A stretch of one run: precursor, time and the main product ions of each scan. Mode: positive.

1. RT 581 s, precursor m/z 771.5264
**strong** 771.5316
**medium** 226.9545, 725.5153, 725.8457
**weak** 115.0778, 117.0907, 175.1345, 186.1261, 233.1780, 309.2835, 331.2156, 389.2589, 447.2996, 505.3402, 563.3840, 621.4264, 679.4679, 726.1879, 726.5140, 737.5059, 737.7214, 745.1815, 745.5104, 745.8308, 746.1577, 752.2306, 759.4983, 759.7412, 759.9893, 768.8670, 769.2034, 769.4446, 769.5334, 769.8735, 769.9534, 770.0057

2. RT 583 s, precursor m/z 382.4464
**strong** 382.4472
**weak** 107.9670

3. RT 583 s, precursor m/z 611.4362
**strong** 611.4356
**weak** 129.9883, 200.9537, 226.9586, 284.2958, 337.1063, 543.3907, 607.9269, 608.1699, 608.4207, 608.6738, 608.7653, 608.8967, 609.1438, 609.3915, 609.4493, 609.6485, 609.9054

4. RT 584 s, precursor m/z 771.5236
**strong** 771.5314
**weak** 87.0437, 157.1210, 158.9680, 175.1341, 200.1227, 226.9547, 309.2848, 389.2612, 447.2976, 505.3418, 563.3893, 679.4594, 725.5096, 725.8455, 726.1797, 726.5099, 726.8449, 737.5085, 745.1962, 745.5203, 745.8481, 746.1866, 748.5244, 751.9781, 752.2299, 752.4881, 752.7382, 767.7965, 768.8660, 769.1969, 769.4840, 769.5336, 769.5975, 769.8718, 769.9417

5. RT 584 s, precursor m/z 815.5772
**strong** 815.5755
**weak** 157.1074, 226.9543, 309.2813, 389.2573, 447.3005, 505.3487, 563.3931, 621.4236, 678.6122, 714.1150, 714.7927, 726.1861, 737.5262, 785.5430, 786.0493, 786.5540, 787.0582, 787.5600, 789.8488, 790.1866, 790.5171, 812.5574, 812.8984, 813.5394, 813.6243, 813.8590

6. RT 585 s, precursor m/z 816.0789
**strong** 816.0771
**weak** 226.9565, 389.2575, 505.3482, 621.4255, 678.6104, 679.4828, 737.5156, 786.0342, 786.5556, 787.0536, 787.5618, 789.8596, 790.1934, 813.5297, 814.2003, 814.5376

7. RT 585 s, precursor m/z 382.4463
**strong** 382.4486
**weak** 90.9791, 107.9695, 158.9656

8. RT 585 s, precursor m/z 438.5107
**strong** 438.5103
**weak** 436.3986

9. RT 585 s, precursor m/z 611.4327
**strong** 611.4338
**medium** 608.4275, 609.4034
**weak** 90.9791, 158.9643, 226.9551, 240.9197, 337.1087, 594.5870, 607.9140, 608.1753, 608.3483, 608.5633, 608.6679, 608.8864, 609.1419, 609.5403, 609.6448, 609.8962

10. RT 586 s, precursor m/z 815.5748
**strong** 815.5755
**weak** 117.0928, 389.2579, 447.2977, 505.3430, 563.3862, 621.4278, 679.4755, 737.5154, 786.5479, 789.5211, 813.5446

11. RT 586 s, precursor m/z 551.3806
**strong** 551.3799
**weak** 337.1102, 548.5257, 548.9149, 549.5270, 549.8784

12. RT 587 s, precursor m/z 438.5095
**strong** 438.5097
**weak** 436.2928

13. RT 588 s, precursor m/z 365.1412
**strong** 365.1409
**medium** 90.9782, 158.9659, 226.9537
**weak** 161.0207, 163.0780, 243.1021, 363.2153

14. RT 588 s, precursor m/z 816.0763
**strong** 816.0762
**weak** 389.2560, 447.3003, 505.3415, 563.3863, 621.4257, 737.5152, 814.1966, 814.5646

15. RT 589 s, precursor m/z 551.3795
**strong** 551.3801
**weak** 135.0022, 142.9413, 216.9221, 226.9531, 233.0775, 337.1104, 338.1154, 389.2543, 429.2902, 548.5266, 549.4855, 549.5383

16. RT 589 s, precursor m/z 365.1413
**strong** 90.9775, 365.1406
**medium** 158.9658
**weak** 105.0353, 184.8904, 226.9548, 243.1056, 363.2131

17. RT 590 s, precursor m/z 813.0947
**strong** 117.0923, 157.1053, 175.1362, 186.1265, 389.2560, 447.2979, 505.3430, 563.3826, 621.4263, 679.4683, 737.5164, 795.5526
**medium** 99.0815, 115.0765, 215.1498, 233.1788, 313.2033, 331.2142, 337.1080, 445.2832, 448.3025, 564.3860, 622.4316, 680.4731, 789.5234, 789.8479, 809.5364

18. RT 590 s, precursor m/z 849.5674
**strong** 815.5760, 816.0766, 816.5790
**medium** 817.0808
**weak** 814.5613, 817.5829

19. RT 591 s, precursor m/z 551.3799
**strong** 551.3803
**weak** 142.9415, 338.1145, 389.2536, 447.2999, 548.3961, 548.5255, 549.3266, 549.5013

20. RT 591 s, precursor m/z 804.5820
**strong** 802.9012
**weak** 117.0919, 175.1343, 389.2564, 447.2993, 505.3422, 563.3860, 621.4304, 679.4735, 737.5116, 795.5563, 800.5546, 801.0560, 801.5521, 802.0529

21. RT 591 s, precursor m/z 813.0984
**strong** 117.0919, 175.1355, 186.1267, 389.2576, 447.2974, 505.3430, 563.3853, 621.4275, 679.4683, 737.5144, 789.5246, 789.8518, 790.1889, 795.5577
**medium** 157.1065, 233.1779, 244.1707, 331.2144, 448.3035, 506.3473, 564.3844, 622.4265, 680.4796, 738.5117, 790.5236

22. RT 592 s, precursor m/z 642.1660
**strong** 640.4574, 642.1656
**weak** 216.9256, 226.9579, 309.2824, 325.2072, 337.1119, 349.1937, 390.8596, 543.3893, 587.4236, 588.4282, 601.7167, 631.4053, 631.4537, 639.0147, 639.2953, 639.3981, 639.5034, 639.8925, 640.3677

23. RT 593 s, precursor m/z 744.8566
**strong** 744.8563
**medium** 725.5095, 725.8443, 726.1780
**weak** 129.9885, 226.9548, 265.9684, 309.2852, 389.2517, 467.3127, 496.3386, 525.3648, 621.4330, 645.7319, 646.4092, 678.6093, 679.4688, 726.5123, 726.8432, 741.4912, 741.6003, 741.7413, 742.5060, 742.6028, 743.0243

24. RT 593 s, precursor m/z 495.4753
**strong** 495.4744
**weak** 90.9766, 158.9657, 184.8948, 226.9538, 270.3127, 478.4493, 492.4619, 493.4648

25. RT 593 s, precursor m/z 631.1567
**strong** 631.1609
**medium** 158.9658, 226.9554
**weak** 90.9790, 133.0870, 285.7032, 309.2884, 322.8789, 349.1920, 362.9305, 499.3688, 543.3919, 544.3934, 587.4251, 588.4224, 617.4576, 619.9040, 628.0829, 628.4265, 628.5038, 628.7531, 629.1018, 629.4328, 629.4933

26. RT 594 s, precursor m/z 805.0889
**strong** 802.9011, 803.2366, 803.5703
**weak** 117.0928, 447.3011, 801.0545, 801.5542, 802.0574

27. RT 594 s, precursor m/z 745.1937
**strong** 745.1929
**medium** 725.5090, 725.8455
**weak** 186.1260, 226.9526, 309.2845, 389.2557, 409.2735, 409.7751, 438.2920, 447.3013, 467.3226, 496.3395, 525.3544, 554.3768, 645.4010, 645.7359, 646.4091, 678.6122, 679.4664, 725.7763, 726.1777, 726.5095, 726.8444, 737.5126, 741.5117, 741.5995, 742.6024, 743.5930

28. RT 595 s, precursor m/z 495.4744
**strong** 495.4759
**weak** 90.9785, 158.9667, 226.9546, 492.4629, 493.4632

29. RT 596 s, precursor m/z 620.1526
**strong** 540.0153, 620.1528
**medium** 393.9771, 415.9786, 455.9951, 475.9990, 477.9966, 558.0229, 617.4521
**weak** 90.9790, 125.9929, 158.9670, 216.9296, 226.9559, 289.9483, 291.9418, 331.9577, 333.9534, 337.1048, 351.9673, 353.9584, 354.9396, 395.9710, 411.9897, 413.9858, 416.9679, 457.9893, 541.0174, 543.3914, 559.0314, 587.4171, 617.3959, 618.4437

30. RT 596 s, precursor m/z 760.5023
**strong** 760.5039
**weak** 89.0605, 133.0896, 158.9670, 216.9228, 218.9226, 226.9530, 309.2848, 352.9034, 362.9318, 420.8863, 587.4257, 660.0776, 660.4102, 660.7538, 661.0830, 675.4753, 716.1456, 716.4759, 716.8138, 735.8349, 744.8481, 745.1955, 757.5469, 758.4954

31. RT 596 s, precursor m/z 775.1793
**strong** 775.1788
**weak** 133.0888, 144.0787, 158.9646, 216.9245, 226.9548, 265.2615, 309.2847, 310.2876, 587.4199, 674.7526, 675.1005, 675.4279, 716.8112, 719.5112, 725.8400, 726.1752, 726.5138, 730.8207, 731.1390, 731.4889, 731.8154, 745.1865, 749.8553, 771.5317, 772.0073, 772.5354, 773.0344, 773.5539

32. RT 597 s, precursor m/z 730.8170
**strong** 730.8179
**weak** 133.0893, 157.1319, 226.9576, 309.2862, 481.2664, 630.7282, 631.0607, 631.3915, 726.5073, 726.8499, 727.1771, 727.4442, 727.5036, 727.8469, 727.9430, 728.5145, 728.5933, 729.0077

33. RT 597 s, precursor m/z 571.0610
**strong** 571.0618
**weak** 90.9748, 129.9898, 158.9673, 159.9726, 161.0179, 226.9556, 313.2033, 337.1054, 340.8782, 362.8738, 365.1426, 390.8647, 447.3044, 543.3889, 551.3889, 552.0505, 563.3876, 569.3321, 569.3821

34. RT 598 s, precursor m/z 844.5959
**strong** 844.5963
**weak** 117.0914, 157.1033, 186.1283, 389.2558, 447.2998, 563.3854, 621.4268, 679.4694, 789.5251, 795.5623, 802.8976, 815.5724, 816.0775, 818.8717, 819.2032, 819.5469, 842.5754, 843.0803

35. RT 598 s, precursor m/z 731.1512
**strong** 731.1528
**weak** 115.0769, 144.0784, 158.9644, 177.1137, 216.9244, 226.9530, 265.2584, 265.9689, 309.2839, 320.8639, 499.3701, 543.3899, 587.4161, 630.7226, 631.0577, 727.1838, 727.4551, 727.5052, 728.4526, 728.5117, 729.0085, 729.5181

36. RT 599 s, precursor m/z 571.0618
**strong** 571.0617
**weak** 90.9775, 158.9658, 159.9672, 226.9556, 322.8717, 337.1112, 351.2293, 365.1450, 389.2568, 447.2923, 563.3704, 569.3201, 569.4122

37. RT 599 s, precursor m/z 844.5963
**strong** 844.5960
**weak** 186.1251, 447.3005, 505.3431, 563.3856, 621.4286, 679.4707, 737.5143, 795.5556, 843.0815

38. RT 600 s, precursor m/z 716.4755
**strong** 716.4757
**weak** 133.0870, 158.9663, 226.9543, 233.1773, 309.2827, 380.2626, 389.2609, 398.8827, 409.2760, 438.2907, 447.3011, 466.8628, 467.3201, 496.3340, 496.8395, 499.3701, 525.3601, 543.4004, 587.4178, 616.0506, 616.3857, 616.7274, 648.4677, 701.4747, 713.4993, 714.5129, 714.6493, 714.8445

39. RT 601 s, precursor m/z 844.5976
**strong** 844.5965
**weak** 117.0924, 389.2545, 447.2994, 505.3440, 563.3847, 621.4290, 679.4687, 737.5120

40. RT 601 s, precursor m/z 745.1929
**strong** 745.1919
**weak** 117.0919, 186.1240, 226.9554, 351.2313, 380.2481, 389.2573, 409.2737, 409.7738, 438.2951, 447.2980, 467.3157, 496.3350, 496.8373, 499.3683, 505.3413, 525.3680, 543.3902, 554.3784, 621.4312, 679.4689, 701.4653, 701.8052, 702.1377, 725.5127, 725.8449, 726.1803, 726.5107, 737.5103, 742.5096, 742.5996

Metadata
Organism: Homo sapiens
MS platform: impact
Study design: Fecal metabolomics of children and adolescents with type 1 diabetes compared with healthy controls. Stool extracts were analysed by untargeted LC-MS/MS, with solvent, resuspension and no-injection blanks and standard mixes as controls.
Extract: methanol-water (1:1)
Clinical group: healthy
Method: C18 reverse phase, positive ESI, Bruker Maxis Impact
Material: feces
Title: SEED Grants - - Fecal
